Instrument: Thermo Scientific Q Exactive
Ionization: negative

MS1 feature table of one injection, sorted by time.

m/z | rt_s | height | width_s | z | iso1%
264.008 | 1020 | 1.4e5 | 2 | - | -
615.955 | 1020 | 1.3e5 | 2 | - | -
509.967 | 1020 | 1.2e5 | 2 | - | -
624.482 | 1021 | 4.1e5 | 5 | 2 | 78
794.965 | 1021 | 2.8e5 | 4 | - | -
362.987 | 1021 | 2.5e5 | 2 | - | -
718.960 | 1021 | 2.3e5 | 4 | - | -
651.011 | 1021 | 2.2e5 | 11 | - | -
932.024 | 1021 | 1.4e5 | 3 | - | -
815.941 | 1021 | 1.2e5 | 3 | - | -
561.975 | 1021 | 6.4e5 | 2 | - | -
144.024 | 1021 | 5.2e5 | 13 | - | -
550.949 | 1021 | 4.9e5 | 19 | - | -
632.952 | 1021 | 4.6e5 | 3 | - | -
330.989 | 1021 | 2.9e5 | 2 | - | -
97.026 | 1021 | 2.5e5 | 6 | - | -
845.463 | 1021 | 2.4e5 | 5 | - | -
444.990 | 1021 | 1.4e5 | 3 | - | -
504.971 | 1021 | 8.9e5 | 19 | - | -
852.950 | 1021 | 4.4e5 | 2 | - | -
480.967 | 1021 | 2.8e5 | 4 | - | -
942.940 | 1022 | 4.2e5 | 4 | - | -
882.470 | 1022 | 3.2e5 | 4 | - | -
729.975 | 1022 | 2.7e5 | 4 | - | -
838.954 | 1022 | 2.8e5 | 4 | - | -
154.062 | 1022 | 1.6e5 | 2 | - | -
327.999 | 1022 | 1.4e5 | 2 | - | -
82.003 | 1022 | 7.0e5 | 5 | - | -
554.990 | 1022 | 5.0e5 | 14 | - | -
602.976 | 1022 | 4.5e5 | 3 | - | -
98.025 | 1022 | 2.4e5 | 4 | - | -
386.777 | 1022 | 6.4e5 | 14 | - | -
647.971 | 1022 | 4.9e5 | 4 | - | -
904.983 | 1022 | 4.4e5 | 8 | - | -
612.000 | 1022 | 2.8e5 | 3 | - | -
430.983 | 1022 | 2.6e5 | 2 | - | -
636.492 | 1022 | 2.4e5 | 2 | - | -
135.050 | 1022 | 2.2e5 | 3 | - | -
279.990 | 1022 | 1.2e5 | 5 | - | -
587.474 | 1023 | 5.3e5 | 9 | - | -
569.006 | 1023 | 4.6e5 | 12 | - | -
681.960 | 1023 | 4.1e5 | 4 | - | -
412.991 | 1023 | 4.0e5 | 16 | - | -
881.971 | 1023 | 4.0e5 | 9 | - | -
751.975 | 1023 | 3.3e5 | 4 | - | -
837.977 | 1023 | 2.9e5 | 2 | - | -
101.011 | 1023 | 2.7e5 | 4 | - | -
841.967 | 1023 | 2.5e5 | 3 | - | -
263.149 | 1023 | 2.4e5 | 34 | - | -
696.960 | 1023 | 2.1e5 | 3 | - | -
103.040 | 1023 | 1.5e5 | 5 | - | -
276.950 | 1023 | 1.3e5 | 2 | - | -
583.982 | 1023 | 1.2e5 | 3 | - | -
546.473 | 1023 | 4.8e5 | 7 | - | -
756.980 | 1023 | 2.9e5 | 2 | - | -
631.967 | 1023 | 2.6e5 | 5 | - | -
280.978 | 1023 | 1.4e5 | 5 | - | -
509.967 | 1023 | 1.4e5 | 3 | - | -
124.002 | 1024 | 7.4e5 | 19 | - | -
616.983 | 1024 | 5.5e5 | 2 | - | -
732.014 | 1024 | 4.3e5 | 4 | 1 | 71
802.952 | 1024 | 4.2e5 | 10 | - | -
520.973 | 1024 | 3.9e5 | 2 | - | -
800.470 | 1024 | 3.3e5 | 2 | - | -
677.465 | 1024 | 2.8e5 | 1 | - | -
345.221 | 1024 | 2.7e5 | 19 | - | -
951.992 | 1024 | 2.5e5 | 2 | - | -
956.488 | 1024 | 2.4e5 | 4 | - | -
306.198 | 1024 | 1.4e5 | 4 | - | -
504.995 | 1024 | 1.3e5 | 2 | - | -
83.025 | 1024 | 6.8e5 | 2 | - | -
583.481 | 1024 | 4.7e5 | 7 | - | -
331.000 | 1024 | 3.1e5 | 2 | - | -
769.023 | 1024 | 2.7e5 | 2 | - | -
759.962 | 1024 | 2.7e5 | 3 | - | -
129.092 | 1024 | 1.3e5 | 3 | - | -
295.089 | 1024 | 1.3e5 | 2 | - | -
82.003 | 1024 | 7.2e5 | 3 | - | -
471.985 | 1024 | 5.5e5 | 2 | - | -
307.997 | 1024 | 4.2e5 | 4 | - | -
718.465 | 1024 | 3.0e5 | 2 | - | -
676.992 | 1024 | 2.8e5 | 6 | - | -
722.460 | 1024 | 2.6e5 | 11 | - | -
198.975 | 1024 | 2.4e5 | 14 | - | -
509.987 | 1024 | 1.4e5 | 3 | - | -
626.943 | 1024 | 1.3e5 | 5 | - | -
914.986 | 1025 | 6.5e5 | 2 | - | -
389.005 | 1025 | 6.4e5 | 25 | - | -
576.998 | 1025 | 6.0e5 | 2 | - | -
694.004 | 1025 | 6.0e5 | 4 | 2 | 48
698.997 | 1025 | 5.3e5 | 3 | - | -
903.505 | 1025 | 4.1e5 | 4 | - | -
747.487 | 1025 | 4.0e5 | 2 | - | -
934.952 | 1025 | 3.6e5 | 3 | - | -
845.464 | 1025 | 3.3e5 | 2 | 2 | 121
893.950 | 1025 | 3.0e5 | 4 | - | -
706.985 | 1025 | 2.9e5 | 4 | - | -
817.509 | 1025 | 2.3e5 | 2 | - | -
261.979 | 1025 | 1.3e5 | 5 | - | -
116.929 | 1025 | 1.1e5 | 4 | - | -
576.972 | 1025 | 7.6e5 | 29 | - | -
451.988 | 1025 | 5.4e5 | 3 | - | -
776.007 | 1025 | 4.8e5 | 2 | - | -
665.484 | 1025 | 4.8e5 | 2 | - | -
595.491 | 1025 | 4.5e5 | 2 | - | -
493.491 | 1025 | 4.4e5 | 2 | - | -
669.969 | 1025 | 4.2e5 | 3 | - | -
603.973 | 1025 | 4.0e5 | 4 | - | -
524.967 | 1025 | 3.7e5 | 1 | - | -
628.966 | 1025 | 3.6e5 | 5 | - | -
910.990 | 1025 | 3.6e5 | 2 | - | -
534.994 | 1025 | 3.5e5 | 3 | - | -
643.978 | 1025 | 2.9e5 | 3 | - | -
95.025 | 1025 | 2.7e5 | 5 | - | -
919.980 | 1025 | 2.6e5 | 3 | - | -
648.473 | 1025 | 2.5e5 | 3 | - | -
725.952 | 1025 | 1.8e5 | 3 | - | -
346.009 | 1025 | 1.4e5 | 4 | - | -
340.989 | 1025 | 1.4e5 | 5 | - | -
682.024 | 1025 | 1.2e5 | 4 | - | -
621.999 | 1025 | 1.1e5 | 2 | - | -
112.986 | 1025 | 1.1e5 | 2 | - | -
728.020 | 1025 | 4.4e5 | 6 | - | -
810.023 | 1025 | 2.8e5 | 2 | - | -
811.947 | 1025 | 2.4e5 | 4 | - | -
796.958 | 1025 | 2.4e5 | 16 | - | -
804.957 | 1025 | 1.5e5 | 5 | - | -
424.982 | 1025 | 1.4e5 | 2 | - | -
550.619 | 1025 | 1.3e5 | 6 | - | -
829.488 | 1025 | 3.7e5 | 5 | - | -
823.980 | 1025 | 2.8e5 | 3 | - | -
562.476 | 1025 | 1.4e5 | 2 | - | -
715.984 | 1025 | 1.3e5 | 2 | - | -
788.488 | 1026 | 3.8e5 | 4 | - | -
522.011 | 1026 | 3.4e5 | 2 | - | -
307.002 | 1026 | 3.4e5 | 3 | - | -
759.467 | 1026 | 3.0e5 | 7 | - | -
927.466 | 1026 | 1.5e5 | 4 | - | -
125.993 | 1026 | 1.5e5 | 11 | - | -
262.877 | 1026 | 1.4e5 | 3 | - | -
327.999 | 1026 | 1.2e5 | 4 | - | -
817.008 | 1026 | 4.6e5 | 1 | - | -
879.545 | 1026 | 1.4e5 | 4 | - | -
713.967 | 1026 | 1.3e5 | 3 | - | -
488.982 | 1026 | 1.2e5 | 4 | - | -
82.003 | 1027 | 6.8e5 | 2 | - | -
636.993 | 1027 | 3.6e5 | 9 | - | -
138.020 | 1027 | 3.1e5 | 2 | - | -
612.001 | 1027 | 3.0e5 | 2 | - | -
681.459 | 1027 | 2.9e5 | 3 | - | -
469.350 | 1027 | 2.8e5 | 10 | - | -
255.233 | 1027 | 2.7e5 | 4 | - | -
100.004 | 1027 | 1.6e5 | 5 | - | -
97.026 | 1027 | 1.5e5 | 2 | - | -
617.486 | 1027 | 1.5e5 | 6 | - | -
697.959 | 1027 | 1.4e5 | 4 | - | -
87.045 | 1027 | 3.1e5 | 3 | - | -
248.985 | 1027 | 1.1e5 | 3 | - | -
100.986 | 1027 | 1.1e5 | 4 | - | -
735.507 | 1027 | 3.8e5 | 2 | - | -
710.977 | 1027 | 3.4e5 | 3 | - | -
628.977 | 1027 | 3.0e5 | 4 | - | -
483.965 | 1027 | 2.8e5 | 2 | - | -
633.536 | 1027 | 1.6e5 | 3 | - | -
636.042 | 1027 | 1.4e5 | 9 | - | -
942.998 | 1027 | 1.4e5 | 3 | - | -
362.988 | 1027 | 1.2e5 | 2 | - | -
696.932 | 1027 | 1.2e5 | 6 | - | -
98.975 | 1027 | 1.2e5 | 2 | - | -
862.503 | 1028 | 5.6e5 | 3 | - | -
874.484 | 1028 | 5.1e5 | 4 | - | -
910.990 | 1028 | 4.9e5 | 3 | - | -
764.026 | 1028 | 3.7e5 | 2 | - | -
583.481 | 1028 | 3.5e5 | 2 | - | -
665.984 | 1028 | 3.1e5 | 2 | - | -
985.508 | 1028 | 2.8e5 | 4 | - | -
267.091 | 1028 | 1.2e5 | 3 | - | -
870.490 | 1028 | 3.1e5 | 2 | - | -
997.488 | 1028 | 1.3e5 | 3 | - | -
82.003 | 1028 | 7.9e5 | 2 | - | -
740.503 | 1028 | 1.4e5 | 3 | - | -
654.003 | 1028 | 1.4e5 | 2 | - | -
565.969 | 1029 | 4.9e5 | 4 | - | -
83.025 | 1029 | 5.1e5 | 2 | - | -
521.968 | 1029 | 4.2e5 | 3 | - | -
694.505 | 1029 | 1.5e5 | 3 | - | -
199.170 | 1029 | 1.4e5 | 4 | - | -
624.482 | 1029 | 4.2e5 | 3 | - | -
603.973 | 1029 | 4.1e5 | 6 | - | -
365.964 | 1029 | 4.1e5 | 2 | - | -
180.041 | 1029 | 2.4e5 | 4 | - | -
551.450 | 1029 | 1.5e5 | 3 | - | -
120.020 | 1029 | 1.5e5 | 8 | - | -
963.975 | 1029 | 1.4e5 | 3 | - | -
778.933 | 1029 | 1.4e5 | 2 | - | -
386.782 | 1029 | 7.5e5 | 4 | - | -
860.994 | 1029 | 7.5e5 | 15 | - | -
665.484 | 1029 | 5.1e5 | 2 | - | -
390.033 | 1029 | 4.3e5 | 4 | - | -
647.972 | 1029 | 4.1e5 | 3 | - | -
763.460 | 1029 | 3.1e5 | 2 | - | -
810.023 | 1029 | 3.0e5 | 2 | - | -
488.983 | 1029 | 2.7e5 | 3 | - | -
529.986 | 1029 | 2.6e5 | 8 | - | -
688.944 | 1029 | 2.6e5 | 3 | - | -
940.014 | 1029 | 1.6e5 | 6 | - | -
624.981 | 1029 | 1.5e5 | 2 | - | -
555.016 | 1029 | 1.5e5 | 5 | - | -
103.040 | 1029 | 1.2e5 | 5 | - | -
92.975 | 1030 | 4.2e5 | 8 | - | -
374.005 | 1030 | 3.4e5 | 3 | - | -
619.020 | 1030 | 2.9e5 | 5 | - | -
892.026 | 1030 | 2.4e5 | 8 | - | -
98.025 | 1030 | 1.3e5 | 3 | - | -
82.030 | 1030 | 1.1e5 | 2 | - | -
899.010 | 1030 | 3.5e5 | 6 | 2 | 74
469.351 | 1030 | 3.4e5 | 8 | - | -
987.009 | 1030 | 2.9e5 | 3 | - | -
633.978 | 1030 | 2.9e5 | 2 | - | -
992.994 | 1030 | 2.2e5 | 5 | - | -
733.014 | 1030 | 1.4e5 | 5 | - | -
587.963 | 1030 | 1.3e5 | 2 | - | -
109.041 | 1031 | 5.4e5 | 3 | - | -
646.017 | 1031 | 5.4e5 | 3 | - | -
715.538 | 1031 | 5.3e5 | 2 | - | -
904.981 | 1031 | 5.2e5 | 2 | - | -
769.022 | 1031 | 4.9e5 | 4 | - | -
659.001 | 1031 | 4.7e5 | 6 | - | -
662.010 | 1031 | 1.6e5 | 3 | - | -
347.020 | 1031 | 8.6e5 | 31 | - | -
944.506 | 1031 | 5.4e5 | 7 | - | -
493.491 | 1031 | 4.9e5 | 3 | - | -
967.965 | 1031 | 3.9e5 | 4 | - | -
757.041 | 1031 | 2.9e5 | 4 | - | -
124.002 | 1031 | 7.4e5 | 15 | - | -
455.013 | 1031 | 6.0e5 | 20 | - | -
628.978 | 1031 | 5.4e5 | 1 | - | -
101.061 | 1031 | 3.7e5 | 2 | - | -
770.946 | 1031 | 2.8e5 | 4 | - | -
136.051 | 1031 | 1.9e5 | 2 | - | -
386.787 | 1032 | 7.0e5 | 10 | - | -
632.951 | 1032 | 5.2e5 | 3 | - | -
118.970 | 1032 | 4.4e5 | 2 | - | -
726.979 | 1032 | 4.1e5 | 4 | - | -
897.500 | 1032 | 3.5e5 | 24 | - | -
718.465 | 1032 | 2.9e5 | 4 | - | -
723.025 | 1032 | 2.8e5 | 4 | - | -
524.967 | 1032 | 2.6e5 | 4 | - | -
387.276 | 1032 | 6.5e5 | 16 | - | -
605.016 | 1032 | 5.9e5 | 3 | - | -
554.489 | 1032 | 4.9e5 | 7 | - | -
688.973 | 1032 | 4.6e5 | 4 | - | -
624.482 | 1032 | 4.5e5 | 5 | - | -
776.508 | 1032 | 4.3e5 | 2 | - | -
817.510 | 1032 | 2.9e5 | 2 | - | -
135.050 | 1032 | 1.2e5 | 3 | - | -
305.854 | 1032 | 1.1e5 | 3 | - | -
985.507 | 1032 | 3.5e5 | 4 | - | -
934.951 | 1032 | 1.6e5 | 5 | - | -
846.029 | 1032 | 1.5e5 | 2 | - | -
583.981 | 1032 | 1.2e5 | 6 | - | -
822.978 | 1032 | 7.4e5 | 25 | - | -
845.463 | 1032 | 4.5e5 | 5 | 2 | 107
863.004 | 1032 | 4.2e5 | 3 | - | -
729.975 | 1032 | 4.2e5 | 11 | - | -
997.489 | 1032 | 3.0e5 | 2 | - | -
794.966 | 1032 | 2.7e5 | 3 | - | -
882.971 | 1032 | 1.5e5 | 2 | - | -
633.538 | 1032 | 1.3e5 | 2 | - | -
905.017 | 1032 | 1.2e5 | 2 | - | -
710.479 | 1033 | 9.4e5 | 19 | - | -
610.969 | 1033 | 9.0e5 | 21 | - | -
387.270 | 1033 | 7.7e5 | 22 | - | -
628.477 | 1033 | 7.5e5 | 6 | - | -
209.999 | 1033 | 6.2e5 | 12 | - | -
915.485 | 1033 | 6.2e5 | 2 | - | -
292.003 | 1033 | 4.9e5 | 10 | - | -
537.016 | 1033 | 4.4e5 | 3 | - | -
673.028 | 1033 | 4.4e5 | 3 | - | -
592.977 | 1033 | 4.3e5 | 3 | - | -
685.975 | 1033 | 3.9e5 | 2 | - | -
922.972 | 1033 | 3.4e5 | 1 | - | -
674.977 | 1033 | 3.4e5 | 4 | - | -
651.010 | 1033 | 2.8e5 | 4 | - | -
715.984 | 1033 | 2.7e5 | 6 | - | -
756.981 | 1033 | 1.4e5 | 2 | - | -
129.092 | 1033 | 1.4e5 | 6 | - | -
377.091 | 1033 | 1.4e5 | 2 | - | -
717.016 | 1033 | 7.4e5 | 22 | - | -
144.024 | 1033 | 5.8e5 | 16 | - | -
799.046 | 1033 | 5.1e5 | 7 | - | -
563.513 | 1033 | 4.7e5 | 2 | - | -
606.970 | 1033 | 4.4e5 | 5 | - | -
735.506 | 1033 | 4.2e5 | 1 | - | -
469.359 | 1033 | 3.6e5 | 13 | - | -
796.959 | 1033 | 3.5e5 | 7 | - | -
881.048 | 1033 | 3.3e5 | 6 | - | -
283.961 | 1033 | 3.3e5 | 2 | - | -
95.025 | 1033 | 3.1e5 | 3 | - | -
554.038 | 1033 | 2.5e5 | 6 | - | -
262.875 | 1033 | 1.6e5 | 24 | - | -
480.968 | 1033 | 1.6e5 | 5 | - | -
717.044 | 1033 | 9.1e5 | 15 | - | -
891.023 | 1033 | 9.0e5 | 9 | 2 | 60
756.540 | 1033 | 9.0e5 | 3 | - | -
932.025 | 1033 | 8.1e5 | 7 | - | -
166.983 | 1033 | 5.8e5 | 7 | - | -
674.538 | 1033 | 5.3e5 | 2 | - | -
920.042 | 1033 | 5.1e5 | 2 | - | -
390.000 | 1033 | 5.0e5 | 2 | - | -
840.969 | 1033 | 4.7e5 | 4 | - | -
747.486 | 1033 | 4.6e5 | 6 | - | -
644.974 | 1033 | 4.1e5 | 2 | - | -
591.991 | 1033 | 3.7e5 | 2 | - | -
691.187 | 1033 | 1.5e5 | 14 | - | -
125.993 | 1033 | 1.2e5 | 5 | - | -
809.522 | 1034 | 8.7e5 | 9 | - | -
635.991 | 1034 | 7.8e5 | 16 | 2 | 48
903.505 | 1034 | 5.9e5 | 8 | - | -
698.998 | 1034 | 5.5e5 | 6 | - | -
817.008 | 1034 | 5.5e5 | 5 | - | -
562.971 | 1034 | 5.0e5 | 1 | - | -
472.037 | 1034 | 3.8e5 | 2 | - | -
143.999 | 1034 | 3.3e5 | 2 | - | -
534.995 | 1034 | 3.1e5 | 5 | - | -
945.006 | 1034 | 3.0e5 | 2 | - | -
447.967 | 1034 | 1.3e5 | 2 | - | -
914.985 | 1034 | 8.7e5 | 9 | - | -
833.483 | 1034 | 6.8e5 | 10 | - | -
669.968 | 1034 | 4.1e5 | 1 | - | -
712.962 | 1034 | 1.5e5 | 2 | - | -
862.504 | 1034 | 8.0e5 | 8 | - | -
616.997 | 1034 | 7.2e5 | 4 | - | -
694.004 | 1034 | 7.0e5 | 4 | - | -
838.041 | 1034 | 6.3e5 | 8 | - | -
728.020 | 1034 | 5.7e5 | 4 | - | -
956.488 | 1034 | 5.2e5 | 3 | - | -
904.983 | 1034 | 5.0e5 | 7 | - | -
932.526 | 1034 | 4.9e5 | 2 | - | -
710.975 | 1034 | 4.3e5 | 1 | - | -
726.981 | 1034 | 3.4e5 | 5 | - | -
802.954 | 1034 | 3.2e5 | 2 | - | -
884.955 | 1034 | 2.8e5 | 4 | - | -
663.000 | 1034 | 1.7e5 | 5 | - | -
897.942 | 1034 | 1.6e5 | 2 | - | -
973.528 | 1035 | 3.8e5 | 4 | - | -
580.997 | 1035 | 1.7e5 | 5 | - | -
82.030 | 1035 | 1.4e5 | 3 | - | -
98.025 | 1035 | 1.3e5 | 6 | - | -
899.511 | 1035 | 1.3e5 | 4 | - | -
674.948 | 1035 | 1.1e5 | 4 | - | -
94.030 | 1035 | 1.1e5 | 2 | - | -
687.019 | 1035 | 5.6e5 | 6 | - | -
869.991 | 1035 | 5.1e5 | 2 | - | -
494.995 | 1035 | 4.4e5 | 8 | - | -
509.986 | 1035 | 1.6e5 | 4 | - | -
86.025 | 1035 | 1.4e5 | 2 | - | -
100.986 | 1035 | 1.3e5 | 3 | - | -
823.982 | 1035 | 1.2e5 | 2 | - | -
109.041 | 1035 | 6.3e5 | 2 | - | -
955.986 | 1035 | 5.8e5 | 7 | - | -
714.954 | 1035 | 4.2e5 | 12 | - | -
155.032 | 1035 | 4.2e5 | 23 | - | -
774.973 | 1035 | 3.2e5 | 5 | - | -
886.464 | 1035 | 3.1e5 | 6 | - | -
997.489 | 1035 | 3.0e5 | 4 | - | -
140.009 | 1035 | 1.5e5 | 4 | - | -
546.973 | 1035 | 1.4e5 | 2 | - | -
747.987 | 1035 | 1.3e5 | 3 | - | -
340.989 | 1035 | 1.2e5 | 2 | - | -
551.450 | 1035 | 1.2e5 | 2 | - | -
261.979 | 1035 | 1.1e5 | 2 | - | -
885.963 | 1036 | 8.3e5 | 6 | - | -
850.523 | 1036 | 8.2e5 | 7 | - | -
803.961 | 1036 | 6.8e5 | 4 | - | -
587.475 | 1036 | 6.8e5 | 2 | - | -
996.986 | 1036 | 5.8e5 | 3 | - | -
973.027 | 1036 | 5.4e5 | 4 | 1 | 31
962.047 | 1036 | 4.7e5 | 7 | - | -
951.993 | 1036 | 3.9e5 | 2 | - | -
685.976 | 1036 | 3.4e5 | 3 | - | -
879.544 | 1036 | 3.4e5 | 4 | - | -
513.487 | 1036 | 3.4e5 | 2 | - | -
927.465 | 1036 | 2.9e5 | 2 | - | -
922.970 | 1036 | 2.8e5 | 2 | - | -
504.996 | 1036 | 2.6e5 | 4 | - | -
711.472 | 1036 | 1.4e5 | 2 | - | -
944.005 | 1036 | 9.0e5 | 7 | - | -
792.482 | 1036 | 6.2e5 | 12 | - | -
799.968 | 1036 | 5.7e5 | 6 | - | -
776.007 | 1036 | 5.6e5 | 9 | - | -
851.025 | 1036 | 3.8e5 | 5 | - | -
522.011 | 1036 | 3.6e5 | 2 | - | -
920.045 | 1036 | 3.6e5 | 2 | 2 | 92
689.474 | 1036 | 1.4e5 | 2 | - | -
662.010 | 1036 | 3.1e5 | 2 | - | -
942.995 | 1036 | 1.6e5 | 2 | - | -
736.005 | 1036 | 1.3e5 | 2 | - | -
751.480 | 1036 | 8.6e5 | 12 | - | -
82.003 | 1036 | 7.6e5 | 3 | - | -
